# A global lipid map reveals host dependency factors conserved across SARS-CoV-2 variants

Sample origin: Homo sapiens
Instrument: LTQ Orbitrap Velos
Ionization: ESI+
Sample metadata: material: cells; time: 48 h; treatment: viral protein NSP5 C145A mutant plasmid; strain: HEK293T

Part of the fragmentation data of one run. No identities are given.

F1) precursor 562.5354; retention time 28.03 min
m/z | intensity
:--- | :---
506.4549 | 27
544.4237 | 100

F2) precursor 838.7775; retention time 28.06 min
m/z | intensity
:--- | :---
538.5546 | 40
539.5724 | 25
551.5829 | 29
552.5829 | 36
553.5937 | 23
563.6213 | 31
564.5878 | 86
565.5782 | 100
578.5895 | 29
579.5943 | 33

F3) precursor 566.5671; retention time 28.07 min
m/z | intensity
:--- | :---
565.4635 | 3
565.5544 | 44
565.6151 | 1
566.4742 | 13
566.5657 | 100
566.7228 | 1

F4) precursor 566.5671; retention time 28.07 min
m/z | intensity
:--- | :---
548.4127 | 2
566.5699 | 100

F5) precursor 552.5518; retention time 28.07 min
m/z | intensity
:--- | :---
95.0857 | 1
552.5505 | 100

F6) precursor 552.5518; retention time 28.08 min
m/z | intensity
:--- | :---
239.1982 | 42
495.8061 | 45
496.4675 | 64
534.5498 | 100
535.4627 | 33

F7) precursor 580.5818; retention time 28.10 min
m/z | intensity
:--- | :---
579.4815 | 4
579.5702 | 41
579.6437 | 1
580.4900 | 13
580.5811 | 100
580.7453 | 1

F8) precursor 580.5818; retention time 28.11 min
m/z | intensity
:--- | :---
579.6536 | 24
580.8408 | 100

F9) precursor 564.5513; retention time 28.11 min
m/z | intensity
:--- | :---
563.4527 | 2
563.5389 | 37
564.4605 | 7
564.5504 | 100
564.7048 | 1

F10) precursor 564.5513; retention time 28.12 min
m/z | intensity
:--- | :---
251.2909 | 41
546.6226 | 100
547.6030 | 50

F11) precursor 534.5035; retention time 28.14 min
m/z | intensity
:--- | :---
533.4131 | 1
533.4918 | 34
534.3500 | 1
534.3926 | 2
534.4217 | 4
534.5035 | 100

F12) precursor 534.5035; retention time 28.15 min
m/z | intensity
:--- | :---
422.2614 | 35
436.4380 | 28
515.5886 | 41
516.5302 | 100

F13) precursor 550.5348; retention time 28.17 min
m/z | intensity
:--- | :---
95.0856 | 1
550.5364 | 100

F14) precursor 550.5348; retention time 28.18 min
m/z | intensity
:--- | :---
531.6205 | 43
532.4788 | 100

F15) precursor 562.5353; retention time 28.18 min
m/z | intensity
:--- | :---
544.4947 | 100

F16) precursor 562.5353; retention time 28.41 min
m/z | intensity
:--- | :---
561.4427 | 1
561.5229 | 36
562.3678 | 1
562.4494 | 4
562.5345 | 100

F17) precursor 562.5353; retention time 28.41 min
m/z | intensity
:--- | :---
544.5250 | 100

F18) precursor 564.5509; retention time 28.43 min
m/z | intensity
:--- | :---
563.4539 | 2
563.5386 | 39
564.3829 | 1
564.4611 | 7
564.5500 | 100

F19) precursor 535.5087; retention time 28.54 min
m/z | intensity
:--- | :---
113.0822 | 7
127.1373 | 7
141.1780 | 8
155.1691 | 6
169.1674 | 7
281.2923 | 28
289.3239 | 12
295.3494 | 12
517.4655 | 14
535.5057 | 100

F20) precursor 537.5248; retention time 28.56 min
m/z | intensity
:--- | :---
127.1697 | 23
141.1584 | 18
155.0783 | 27
225.2110 | 34
239.1919 | 28
263.2858 | 55
281.3004 | 100
282.1989 | 17
297.3641 | 25
519.4698 | 39

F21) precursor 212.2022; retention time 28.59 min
m/z | intensity
:--- | :---
72.0779 | 100
98.1370 | 3
100.0875 | 4
136.1470 | 5
140.1403 | 10
141.1410 | 8
179.2001 | 4
180.2332 | 3
194.1603 | 4
195.2229 | 9

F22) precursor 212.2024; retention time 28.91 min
m/z | intensity
:--- | :---
57.9969 | 5
86.0878 | 100
95.1239 | 2
127.1296 | 5
140.1354 | 7
141.1162 | 13
152.1446 | 20
168.1821 | 2
180.1689 | 4
194.9739 | 18

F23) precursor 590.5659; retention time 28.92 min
m/z | intensity
:--- | :---
135.1482 | 6
149.1024 | 5
163.1480 | 6
177.1712 | 6
191.1749 | 5
289.3223 | 17
307.3006 | 36
308.3404 | 17
323.3625 | 5
573.3383 | 100

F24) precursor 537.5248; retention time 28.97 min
m/z | intensity
:--- | :---
113.1463 | 8
127.1512 | 14
141.1327 | 18
151.1665 | 8
239.2747 | 21
263.2969 | 39
281.2290 | 100
297.2753 | 40
467.4870 | 8
519.5405 | 24

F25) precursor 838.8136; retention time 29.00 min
m/z | intensity
:--- | :---
538.5993 | 33
539.5621 | 32
564.5842 | 52
565.5995 | 100
739.6143 | 24
740.7083 | 21
768.8290 | 21
819.8433 | 33
820.8593 | 67
821.8880 | 35

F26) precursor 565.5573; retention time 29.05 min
m/z | intensity
:--- | :---
95.0857 | 4
97.1013 | 2
99.1170 | 1
109.1014 | 2
123.1169 | 2
239.2377 | 1
282.2793 | 1
565.5541 | 100

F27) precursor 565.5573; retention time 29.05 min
m/z | intensity
:--- | :---
155.1753 | 35
239.2525 | 26
253.2068 | 38
281.3035 | 100
291.3543 | 39
297.3067 | 35
309.2820 | 87
467.4411 | 24
495.5763 | 23
547.6457 | 74

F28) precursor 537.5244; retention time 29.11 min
m/z | intensity
:--- | :---
169.1432 | 11
239.1821 | 15
263.3119 | 19
281.2081 | 100
299.3366 | 15
313.3191 | 12
467.3556 | 20
504.0997 | 11
519.5793 | 54
520.3583 | 22

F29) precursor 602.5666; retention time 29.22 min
m/z | intensity
:--- | :---
601.4733 | 1
601.5547 | 32
602.4819 | 4
602.5665 | 100
602.7382 | 1

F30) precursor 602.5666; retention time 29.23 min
m/z | intensity
:--- | :---
546.2205 | 36
583.6186 | 35
584.5444 | 100
585.4159 | 43
